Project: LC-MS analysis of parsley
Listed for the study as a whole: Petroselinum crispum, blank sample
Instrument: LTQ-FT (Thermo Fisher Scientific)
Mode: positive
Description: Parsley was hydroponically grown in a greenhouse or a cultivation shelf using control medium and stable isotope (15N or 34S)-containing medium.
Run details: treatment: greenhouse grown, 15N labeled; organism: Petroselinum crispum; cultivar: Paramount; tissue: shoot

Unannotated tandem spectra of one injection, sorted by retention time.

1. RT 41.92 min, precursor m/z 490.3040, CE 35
# Trace, up to 5%
235.058
# Minor, 5 to 25%
147.068,190.980,278.901,367.161
# Dominant, over 60%
409.058

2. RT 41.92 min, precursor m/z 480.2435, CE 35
# Minor, 5 to 25%
196.956,336.130,378.202,387.844,436.168,464.463
# Major, 25 to 60%
350.259,444.331,452.257
# Dominant, over 60%
462.344

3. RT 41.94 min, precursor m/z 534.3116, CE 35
# Minor, 5 to 25%
499.218
# Dominant, over 60%
517.118

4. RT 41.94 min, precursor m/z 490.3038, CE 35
# Trace, up to 5%
234.918
# Minor, 5 to 25%
147.026,190.997,278.965,366.923
# Dominant, over 60%
409.068

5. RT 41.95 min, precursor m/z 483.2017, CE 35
# Dominant, over 60%
465.140

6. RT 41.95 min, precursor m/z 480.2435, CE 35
# Minor, 5 to 25%
239.202,314.141,318.159,332.187,348.180,418.077,432.232,444.533
# Major, 25 to 60%
341.106
# Dominant, over 60%
462.282

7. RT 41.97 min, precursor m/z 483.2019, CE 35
# Dominant, over 60%
465.328

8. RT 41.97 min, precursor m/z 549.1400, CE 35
# Minor, 5 to 25%
178.024,178.986,503.311,505.078,513.042,531.158
# Major, 25 to 60%
459.066,463.026
# Dominant, over 60%
211.076,300.983

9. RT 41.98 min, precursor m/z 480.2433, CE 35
# Trace, up to 5%
333.970,419.033,424.034
# Minor, 5 to 25%
370.405,464.271,467.156
# Dominant, over 60%
465.294

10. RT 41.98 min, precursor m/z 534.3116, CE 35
# Trace, up to 5%
499.066
# Minor, 5 to 25%
500.240
# Major, 25 to 60%
517.317
# Dominant, over 60%
518.210

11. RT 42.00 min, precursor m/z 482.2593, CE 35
# Trace, up to 5%
320.262,432.388,451.859
# Minor, 5 to 25%
352.233,421.357,439.311,464.266
# Dominant, over 60%
465.289

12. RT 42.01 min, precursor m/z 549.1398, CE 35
# Minor, 5 to 25%
178.101,179.050,213.100,503.185,505.056,531.232
# Major, 25 to 60%
459.064,463.091
# Dominant, over 60%
210.997,301.035

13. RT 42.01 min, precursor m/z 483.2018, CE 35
# Dominant, over 60%
465.283

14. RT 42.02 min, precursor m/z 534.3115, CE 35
# Minor, 5 to 25%
500.193
# Major, 25 to 60%
517.336
# Dominant, over 60%
518.226

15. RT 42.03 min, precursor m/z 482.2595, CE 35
# Trace, up to 5%
446.001
# Minor, 5 to 25%
155.134,401.108,407.397,421.160,465.948
# Major, 25 to 60%
464.453
# Dominant, over 60%
465.248

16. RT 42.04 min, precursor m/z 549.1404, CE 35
# Minor, 5 to 25%
178.020,178.930,503.338,505.302,512.973,531.226
# Major, 25 to 60%
459.066,463.123
# Dominant, over 60%
210.966,301.096

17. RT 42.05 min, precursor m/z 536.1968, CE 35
# Minor, 5 to 25%
500.191,517.549
# Major, 25 to 60%
519.242
# Dominant, over 60%
518.209

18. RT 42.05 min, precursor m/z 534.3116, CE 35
# Minor, 5 to 25%
500.043
# Dominant, over 60%
518.099

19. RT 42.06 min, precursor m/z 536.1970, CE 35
# Minor, 5 to 25%
347.066,500.134,501.151
# Major, 25 to 60%
519.151
# Dominant, over 60%
518.118

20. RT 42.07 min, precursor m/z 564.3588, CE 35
# Dominant, over 60%
547.218

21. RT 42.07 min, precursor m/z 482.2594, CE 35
# Trace, up to 5%
447.268,466.157
# Minor, 5 to 25%
321.125,335.176,349.200,408.228
# Dominant, over 60%
465.215

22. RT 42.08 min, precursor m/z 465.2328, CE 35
# Trace, up to 5%
287.212,448.704
# Minor, 5 to 25%
303.190,410.245,411.156,429.212,447.291,455.913
# Dominant, over 60%
412.048

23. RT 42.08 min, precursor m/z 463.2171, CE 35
# Trace, up to 5%
368.105
# Minor, 5 to 25%
301.163,409.385
# Dominant, over 60%
410.155

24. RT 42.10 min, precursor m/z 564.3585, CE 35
# Dominant, over 60%
547.200

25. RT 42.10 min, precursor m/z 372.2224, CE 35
# Minor, 5 to 25%
309.015
# Dominant, over 60%
355.089

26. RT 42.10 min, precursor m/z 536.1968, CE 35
# Minor, 5 to 25%
347.092,500.135,501.176,517.573
# Dominant, over 60%
518.192,519.274

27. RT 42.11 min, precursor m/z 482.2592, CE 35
# Minor, 5 to 25%
302.762,321.083,335.362,349.241,351.161,447.061,474.262
# Dominant, over 60%
465.189

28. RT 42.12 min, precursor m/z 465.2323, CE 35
# Minor, 5 to 25%
177.012,275.009,287.121,405.340,410.112,410.926,429.227
# Major, 25 to 60%
303.125,447.112
# Dominant, over 60%
412.112

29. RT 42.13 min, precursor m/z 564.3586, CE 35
# Dominant, over 60%
547.184

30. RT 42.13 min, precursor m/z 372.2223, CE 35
# Minor, 5 to 25%
309.038
# Dominant, over 60%
355.099
